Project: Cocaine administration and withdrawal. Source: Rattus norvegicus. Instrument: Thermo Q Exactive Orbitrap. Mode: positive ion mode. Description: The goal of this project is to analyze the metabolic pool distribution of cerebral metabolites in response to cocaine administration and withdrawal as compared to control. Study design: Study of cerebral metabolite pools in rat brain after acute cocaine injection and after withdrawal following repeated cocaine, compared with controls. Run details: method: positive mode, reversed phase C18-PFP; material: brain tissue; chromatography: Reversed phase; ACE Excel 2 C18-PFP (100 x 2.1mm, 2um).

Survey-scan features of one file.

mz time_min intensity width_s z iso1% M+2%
989.3 3.96 3.5e4 3 - - -
160.3 3.96 3.3e4 3 - - -
191.2 3.96 3.2e4 8 - - -
984.6 3.96 3.2e4 3 - - -
129.2 3.97 5.5e4 7 - - -
896.9 3.97 4.6e4 3 - - -
789.9 3.97 4.5e4 3 - - -
526.4 3.97 4.5e4 3 - - -
963.6 3.97 3.3e4 4 - - -
892.4 3.97 3.1e4 4 - - -
986.7 3.97 1.2e5 3 1 49 -
904.7 3.97 8.5e4 4 1 42 30
902.8 3.97 7.6e4 3 - - -
901.3 3.97 5.8e4 3 - - -
853.4 3.97 5.0e4 5 - - -
821.1 3.97 4.4e4 3 1 64 -
808.2 3.97 4.3e4 2 - - -
845.4 3.97 4.3e4 5 - - -
890.5 3.97 4.1e4 4 - - -
318.2 3.97 4.0e4 3 - - -
317.2 3.97 3.8e4 3 - - -
907.4 3.97 3.8e4 5 - - -
852.1 3.97 3.8e4 3 - - -
535.9 3.97 3.5e4 5 - - -
516.4 3.97 3.2e4 3 1 45 -
695.0 3.97 3.2e4 4 1 59 -
823.0 3.97 3.2e4 3 - - -
800.7 3.97 3.2e4 4 - - -
918.2 3.97 3.0e4 5 - - -
886.8 3.98 1.0e5 4 1 79 -
841.7 3.98 9.8e4 3 - - -
836.0 3.98 7.9e4 2 - - -
987.3 3.98 7.8e4 3 1 28 -
893.0 3.98 7.3e4 2 1 46 -
902.3 3.98 6.4e4 3 - - -
900.3 3.98 5.3e4 4 - - -
863.0 3.98 4.3e4 3 - - -
525.2 3.98 4.1e4 2 - - -
813.8 3.98 4.1e4 3 - - -
905.3 3.98 3.8e4 3 1 66 -
853.8 3.98 3.8e4 3 - - -
220.1 3.99 1.2e5 2 - - -
864.9 3.99 5.4e4 3 1 45 -
305.2 3.99 5.3e4 2 - - -
221.2 3.99 4.6e4 4 - - -
858.8 3.99 4.1e4 2 - - -
779.2 3.99 3.6e4 4 - - -
203.1 4.00 6.0e4 2 - - -
908.1 4.00 3.3e4 4 - - -
771.2 4.00 3.2e4 2 - - -
95.3 4.00 3.2e4 6 - - -
787.3 4.00 3.2e4 9 - - -
483.7 4.00 3.1e4 3 - - -
548.4 4.00 5.0e4 2 - - -
538.2 4.00 3.9e4 4 - - -
546.8 4.02 4.8e4 2 1 54 -
242.1 4.02 5.1e4 2 - - -
298.3 4.03 3.3e4 2 - - -
498.4 4.03 3.2e4 2 - - -
374.3 4.04 4.4e4 2 1 36 -
785.7 4.04 3.4e4 7 - - -
249.3 4.04 3.3e4 16 - - -
786.7 4.04 3.0e4 3 - - -
768.5 4.04 1.1e5 2 1 28 -
773.7 4.04 6.5e4 3 - - -
568.8 4.04 6.3e4 2 - - -
936.9 4.04 4.1e4 3 - - -
391.1 4.05 9.6e4 2 1 23 -
788.9 4.05 5.5e4 3 1 67 -
776.7 4.05 4.7e4 3 - - -
570.2 4.05 4.5e4 3 - - -
246.2 4.05 4.3e4 2 - - -
428.4 4.05 3.9e4 3 - - -
869.9 4.05 3.9e4 3 - - -
878.0 4.05 3.5e4 6 - - -
966.4 4.05 3.3e4 3 1 83 -
926.7 4.05 3.1e4 4 - - -
775.9 4.05 3.0e4 3 - - -
781.1 4.06 3.2e4 3 - - -
957.2 4.06 8.8e4 3 1 87 -
952.1 4.06 7.1e4 2 - - -
951.5 4.06 6.7e4 3 - - -
850.1 4.07 4.4e4 3 - - -
591.1 4.07 4.0e4 4 - - -
897.4 4.07 3.8e4 5 - - -
306.3 4.07 3.4e4 2 - - -
405.7 4.08 1.0e5 2 1 12 -
842.1 4.08 4.1e4 4 - - -
591.7 4.08 3.5e4 3 - - -
592.5 4.08 3.4e4 3 - - -
836.2 4.09 6.0e4 3 - - -
996.1 4.09 3.3e4 3 - - -
590.8 4.09 3.3e4 3 - - -
952.6 4.09 3.1e4 3 - - -
907.6 4.09 6.8e4 5 - - -
815.9 4.09 4.9e4 3 - - -
917.3 4.09 4.7e4 4 - - -
807.9 4.09 4.7e4 3 - - -
985.9 4.10 3.5e4 3 - - -
331.2 4.10 3.2e4 8 - - -
420.4 4.11 1.3e5 2 - - -
129.2 4.11 7.9e4 3 - - -
612.9 4.11 5.3e4 2 - - -
948.5 4.11 3.4e4 2 1 78 -
170.2 4.12 4.2e4 6 - - -
300.2 4.12 3.9e4 3 - - -
860.2 4.12 3.3e4 6 - - -
303.3 4.12 3.1e4 3 - - -
213.0 4.13 1.4e5 3 - - -
194.2 4.13 6.0e4 3 - - -
156.1 4.13 3.8e4 3 - - -
884.4 4.13 3.3e4 3 - - -
211.1 4.14 9.2e4 3 - - -
848.2 4.14 8.8e4 3 1 79 -
644.2 4.14 8.5e4 2 - - -
929.2 4.14 7.1e4 3 - - -
858.4 4.14 7.0e4 3 - - -
826.9 4.14 5.2e4 3 1 56 -
326.1 4.14 4.3e4 5 - - -
360.3 4.14 3.4e4 3 - - -
863.9 4.14 3.4e4 6 - - -
876.7 4.14 3.3e4 5 - - -
643.6 4.14 1.3e5 3 - - -
435.1 4.14 9.9e4 2 1 30 -
955.8 4.14 7.1e4 3 - - -
861.7 4.14 6.2e4 2 1 52 -
845.6 4.14 5.7e4 4 - - -
889.1 4.14 4.3e4 2 1 74 -
853.7 4.14 4.1e4 4 - - -
818.7 4.14 4.1e4 2 - - -
436.8 4.14 3.6e4 3 - - -
851.8 4.14 3.5e4 2 - - -
634.9 4.14 3.1e4 3 - - -
931.4 4.14 3.1e4 4 - - -
926.8 4.15 9.4e4 2 1 54 -
923.6 4.15 7.0e4 3 - - -
994.6 4.15 4.6e4 4 - - -
912.7 4.15 4.5e4 3 - - -
745.3 4.15 4.4e4 4 - - -
990.3 4.15 4.0e4 4 - - -
956.2 4.15 3.9e4 5 - - -
228.1 4.15 3.3e4 4 - - -
818.2 4.15 3.3e4 3 - - -
988.9 4.16 1.3e5 2 - - -
813.5 4.16 1.3e5 2 - - -
981.2 4.16 1.3e5 3 1 88 -
895.1 4.16 9.9e4 3 1 40 -
930.0 4.16 7.4e4 4 1 69 -
910.5 4.16 6.7e4 3 - - -
927.1 4.16 6.1e4 3 1 80 -
894.0 4.16 5.9e4 3 - - -
996.7 4.16 5.9e4 4 1 37 -
891.5 4.16 5.9e4 4 1 70 -
902.7 4.16 5.2e4 3 - - -
922.4 4.16 4.8e4 2 1 59 -
826.2 4.16 4.5e4 4 - - -
888.7 4.16 4.4e4 6 1 72 -
990.7 4.16 4.3e4 2 1 87 -
748.6 4.16 4.1e4 3 - - -
898.8 4.16 3.9e4 2 - - -
874.4 4.16 1.3e5 2 - - -
976.2 4.16 1.2e5 4 1 42 -
881.2 4.16 1.1e5 3 1 42 -
812.9 4.16 8.2e4 3 - - -
975.3 4.16 7.9e4 3 - - -
894.3 4.16 7.6e4 4 - - -
735.2 4.16 5.9e4 2 - - -
451.4 4.16 4.7e4 3 1 31 -
939.9 4.16 3.9e4 5 - - -
925.9 4.16 3.9e4 4 - - -
903.3 4.16 3.8e4 4 - - -
783.2 4.16 3.7e4 3 - - -
902.2 4.16 3.4e4 12 - - -
797.5 4.16 3.2e4 3 - - -
844.9 4.16 3.1e4 4 - - -
946.4 4.16 3.1e4 5 1 90 -
953.1 4.16 3.0e4 4 - - -
426.4 4.17 9.4e4 3 1 29 -
880.2 4.17 8.3e4 4 - - -
665.5 4.17 8.1e4 2 - - -
835.2 4.17 6.2e4 3 - - -
829.5 4.17 4.9e4 4 1 41 -
983.4 4.17 4.8e4 3 - - -
444.1 4.17 4.7e4 3 - - -
843.5 4.17 4.6e4 3 - - -
656.9 4.17 4.6e4 3 - - -
851.5 4.17 3.7e4 6 1 79 -
833.5 4.17 3.4e4 7 - - -
838.0 4.17 3.3e4 3 1 70 -
346.3 4.18 4.4e4 2 - - -
347.2 4.18 3.5e4 2 - - -
942.8 4.19 6.1e4 4 - - -
729.9 4.19 5.0e4 3 1 35 -
316.1 4.19 3.1e4 4 - - -
942.4 4.19 9.2e4 6 1 63 -
315.2 4.19 4.5e4 4 - - -
834.7 4.19 3.2e4 4 - - -
687.6 4.20 1.2e5 2 - - -
466.3 4.20 5.6e4 2 - - -
877.7 4.20 5.5e4 6 1 63 -
447.1 4.20 4.4e4 3 1 26 -
453.1 4.20 4.4e4 4 1 24 -
460.0 4.20 3.8e4 2 - - -
214.1 4.20 3.8e4 3 - - -
810.8 4.21 1.2e5 3 - - -
876.3 4.21 7.6e4 3 1 43 -
888.1 4.21 7.0e4 3 - - -
827.4 4.21 6.5e4 3 1 46 -
882.6 4.21 5.6e4 2 - - -
821.3 4.21 5.5e4 5 1 45 -
884.9 4.21 5.3e4 3 - - -
837.6 4.21 4.0e4 2 - - -
890.6 4.21 3.8e4 3 - - -
852.6 4.21 3.3e4 4 - - -
813.4 4.21 1.2e5 3 - - -
827.1 4.21 8.9e4 5 1 34 27
224.2 4.21 6.2e4 3 - - -
824.6 4.21 6.2e4 2 - - -
820.4 4.21 5.6e4 3 - - -
784.5 4.21 5.0e4 3 1 69 -
832.2 4.21 3.8e4 6 - - -
928.3 4.21 3.6e4 5 - - -
983.9 4.21 3.2e4 2 - - -
300.2 4.21 3.1e4 7 - - -
871.8 4.22 1.3e5 4 - - -
878.0 4.22 5.6e4 3 1 62 -
462.1 4.22 4.7e4 3 1 31 -
875.8 4.22 4.1e4 7 1 79 -
468.2 4.22 4.1e4 2 - - -
826.2 4.22 3.5e4 3 - - -
796.6 4.22 3.3e4 3 - - -
810.1 4.22 3.1e4 4 - - -
709.3 4.23 6.9e4 3 1 73 -
480.8 4.23 5.7e4 2 - - -
473.4 4.23 4.8e4 3 1 45 -
467.6 4.23 3.8e4 2 - - -
853.5 4.23 3.7e4 5 - - -
698.0 4.23 3.2e4 1 - - -
937.4 4.24 1.3e5 3 - - -
870.7 4.24 1.3e5 4 - - -
286.2 4.24 8.2e4 3 - - -
886.0 4.24 6.7e4 4 1 67 -
493.4 4.24 5.0e4 2 - - -
330.1 4.24 4.6e4 3 - - -
887.6 4.24 4.5e4 5 - - -
963.0 4.24 3.9e4 3 - - -
958.4 4.24 3.6e4 6 - - -
858.5 4.24 3.6e4 3 - - -
494.2 4.24 1.1e5 2 1 26 -
939.0 4.24 8.2e4 4 - - -
952.9 4.24 8.1e4 3 1 82 -
814.3 4.24 7.0e4 3 - - -
950.7 4.24 6.3e4 3 1 96 -
287.3 4.24 4.8e4 2 - - -
947.0 4.24 4.6e4 4 1 60 -
962.2 4.24 3.8e4 10 - - -
959.8 4.24 3.6e4 3 - - -
879.9 4.24 3.6e4 2 - - -
947.6 4.24 3.5e4 2 1 58 -
860.6 4.24 3.3e4 3 - - -
732.1 4.25 6.8e4 2 - - -
294.3 4.25 6.0e4 2 - - -
949.9 4.25 6.0e4 3 - - -
476.8 4.25 5.8e4 2 - - -
954.4 4.25 5.2e4 3 - - -
482.4 4.25 4.5e4 3 1 52 -
489.1 4.25 4.4e4 3 - - -
841.0 4.25 3.9e4 3 - - -
964.9 4.25 3.8e4 2 - - -
390.3 4.25 3.7e4 3 - - -
724.0 4.25 3.4e4 3 - - -
961.5 4.25 3.2e4 4 - - -
945.0 4.25 3.1e4 5 - - -
846.0 4.26 7.5e4 3 - - -
731.6 4.26 6.9e4 2 - - -
840.4 4.26 4.5e4 2 - - -
861.0 4.26 3.2e4 3 - - -
869.4 4.27 4.4e4 6 - - -
502.9 4.27 8.4e4 2 1 42 16
753.5 4.27 4.8e4 3 - - -
868.5 4.27 3.6e4 6 - - -
510.0 4.28 4.2e4 3 - - -
496.9 4.28 4.1e4 4 - - -
754.1 4.28 4.0e4 2 1 64 -
497.6 4.28 3.3e4 3 - - -
914.1 4.29 5.8e4 3 - - -
891.2 4.29 4.4e4 2 - - -
929.6 4.29 3.5e4 3 - - -
920.0 4.29 3.2e4 3 - - -
916.3 4.29 4.3e4 3 - - -
993.5 4.29 3.1e4 5 - - -
511.7 4.30 8.1e4 3 1 27 -
517.5 4.30 7.2e4 2 - - -
518.4 4.30 6.7e4 2 1 22 -
524.9 4.30 5.3e4 2 - - -
988.7 4.30 4.3e4 3 1 89 -
505.7 4.30 3.9e4 2 - - -
986.5 4.30 3.7e4 3 - - -
996.5 4.30 3.5e4 3 - - -
927.4 4.30 3.4e4 6 - - -
971.7 4.31 1.4e5 2 - - -
973.7 4.31 7.1e4 3 - - -
987.0 4.31 6.0e4 2 - - -
95.5 4.31 4.5e4 5 - - -
984.1 4.31 3.7e4 2 1 64 -
979.3 4.31 1.1e5 2 - - -
967.1 4.31 6.2e4 3 - - -
992.3 4.31 4.9e4 4 - - -
324.0 4.31 4.7e4 2 1 28 -
160.3 4.31 4.4e4 12 - - -
797.5 4.31 4.1e4 3 - - -
526.5 4.31 4.0e4 2 - - -
981.2 4.31 3.9e4 2 - - -
178.0 4.32 9.7e4 3 - - -
307.2 4.32 8.6e4 2 1 24 -
532.1 4.32 7.7e4 2 - - -
162.1 4.32 5.5e4 16 - - -
520.7 4.32 4.9e4 3 - - -
539.3 4.32 3.8e4 3 - - -
125.2 4.32 3.5e4 68 - - -
546.9 4.34 6.5e4 3 - - -
541.1 4.34 8.2e4 2 - - -
547.6 4.34 6.8e4 3 - - -
554.2 4.34 6.5e4 2 - - -
546.7 4.34 5.8e4 4 - - -
535.3 4.34 5.3e4 3 - - -
819.6 4.34 3.3e4 2 - - -
862.8 4.35 6.5e4 2 - - -
547.9 4.35 4.5e4 3 - - -
394.3 4.35 3.9e4 2 - - -
561.5 4.36 8.8e4 2 1 47 14
555.8 4.36 7.4e4 2 - - -
380.3 4.36 5.7e4 2 1 31 -
208.9 4.36 4.7e4 11 - - -
95.3 4.36 4.0e4 8 - - -
568.7 4.36 6.8e4 2 - - -
865.7 4.36 6.5e4 5 - - -
953.9 4.36 4.2e4 4 1 55 -
865.5 4.37 7.6e4 4 - - -
576.1 4.38 1.1e5 2 1 45 -
95.6 4.38 6.8e4 3 - - -
440.9 4.38 5.1e4 2 1 29 -
864.0 4.38 3.6e4 3 1 63 -
933.3 4.38 3.5e4 4 - - -
570.5 4.38 6.2e4 2 - - -
583.4 4.38 5.3e4 2 1 36 -
205.0 4.39 8.4e4 37 - - -
231.1 4.39 5.8e4 3 - - -
179.2 4.39 4.1e4 4 - - -
590.6 4.39 3.4e4 3 - - -
232.1 4.39 3.2e4 7 - - -
242.0 4.40 1.2e5 2 - - -
454.4 4.40 9.7e4 6 1 34 -
452.1 4.40 8.4e4 2 1 44 -
989.6 4.40 6.1e4 3 - - -
585.1 4.40 5.0e4 3 1 44 20
977.7 4.40 4.6e4 3 - - -
598.2 4.40 4.5e4 2 - - -
885.6 4.40 4.4e4 2 - - -
579.3 4.40 4.4e4 3 - - -
214.1 4.40 3.5e4 3 - - -
909.2 4.41 8.9e4 3 1 29 -
987.9 4.41 8.8e4 3 1 59 -
984.0 4.41 6.8e4 2 1 62 -
591.8 4.41 4.0e4 3 1 46 -
997.2 4.41 4.0e4 3 1 68 -
920.2 4.41 1.2e5 3 1 61 -
982.2 4.41 1.1e5 3 - - -
611.8 4.41 1.0e5 3 1 56 -
921.8 4.41 9.1e4 4 1 52 -
463.0 4.41 8.4e4 2 1 47 -
915.1 4.41 8.0e4 2 1 35 -
976.3 4.41 7.6e4 2 - - -
605.7 4.41 5.9e4 2 1 60 -
997.7 4.41 4.4e4 4 - - -
935.2 4.41 4.0e4 3 - - -
927.8 4.41 3.5e4 3 - - -
611.1 4.42 1.2e5 3 - - -
611.5 4.42 9.7e4 3 - - -
914.5 4.42 6.8e4 2 1 76 -
330.1 4.42 3.8e4 6 - - -
990.3 4.42 3.5e4 6 - - -
605.1 4.42 3.1e4 2 - - -
620.3 4.43 8.6e4 3 1 41 -
614.6 4.43 4.5e4 3 1 39 -
474.0 4.43 1.1e5 2 1 48 -
476.3 4.44 3.4e4 3 - - -
472.0 4.44 3.0e4 5 - - -
640.6 4.45 9.6e4 2 - - -
220.1 4.45 5.9e4 6 - - -
629.0 4.45 4.3e4 3 - - -
634.6 4.45 3.7e4 2 - - -
230.2 4.45 3.0e4 3 - - -
976.8 4.46 9.3e4 2 - - -
486.3 4.46 9.0e4 3 1 47 -
970.9 4.46 5.0e4 3 1 88 -
496.1 4.46 1.4e5 2 - - -
655.3 4.46 1.1e5 2 - - -
497.2 4.46 7.6e4 1 - - -
491.6 4.46 4.7e4 2 - - -
